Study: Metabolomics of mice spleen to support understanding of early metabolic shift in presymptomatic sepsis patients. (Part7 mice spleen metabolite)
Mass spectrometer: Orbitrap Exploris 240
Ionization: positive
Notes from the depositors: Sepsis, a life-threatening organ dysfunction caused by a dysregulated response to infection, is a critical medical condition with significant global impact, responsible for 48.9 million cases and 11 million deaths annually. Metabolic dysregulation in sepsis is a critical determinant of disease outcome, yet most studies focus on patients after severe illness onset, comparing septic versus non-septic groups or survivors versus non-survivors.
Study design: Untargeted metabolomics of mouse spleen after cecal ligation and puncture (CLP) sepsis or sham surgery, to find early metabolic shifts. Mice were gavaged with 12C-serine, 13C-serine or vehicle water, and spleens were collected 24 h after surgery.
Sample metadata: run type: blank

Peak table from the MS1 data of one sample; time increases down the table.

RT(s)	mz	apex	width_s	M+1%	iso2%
573	280.225	2.6e5	5	-	-
573	264.253	2.5e5	3	-	-
573	434.276	1.4e5	7	-	-
573	115.039	1.4e5	3	-	-
573	211.133	1.1e5	11	-	-
573	300.202	9.6e4	6	-	-
573	199.133	9.1e4	4	-	-
573	135.117	8.7e4	9	-	-
574	484.385	3.1e5	4	-	-
574	528.410	2.5e5	4	-	-
574	850.522	2.2e5	8	-	-
574	456.291	1.7e5	9	-	-
574	535.335	1.3e5	11	-	-
574	86.060	1.1e5	7	-	-
575	408.254	1.6e5	9	-	-
575	308.280	4.1e5	4	-	-
575	396.332	2.7e5	4	-	-
575	440.358	2.6e5	4	-	-
575	335.279	2.4e5	4	-	-
575	352.306	2.3e5	5	-	-
575	279.232	1.2e5	7	-	-
576	468.787	1.1e5	7	-	-
576	446.774	9.2e4	3	-	-
576	150.027	8.5e4	14	-	-
576	198.185	7.9e4	4	-	-
577	293.209	1.0e5	3	-	-
577	341.172	2.3e5	4	-	-
577	644.494	2.3e5	4	-	-
577	280.263	9.9e4	5	-	-
577	235.206	9.5e4	3	-	-
578	433.274	4.0e5	9	60	-
578	250.178	2.2e5	11	-	-
578	320.243	2.1e5	5	-	-
578	298.274	1.6e5	5	-	-
578	579.427	1.5e5	11	-	-
578	272.258	1.2e5	5	-	-
578	105.070	9.3e4	5	-	-
578	213.185	8.3e4	5	-	-
579	768.478	1.9e5	3	-	-
579	241.216	1.8e5	9	-	-
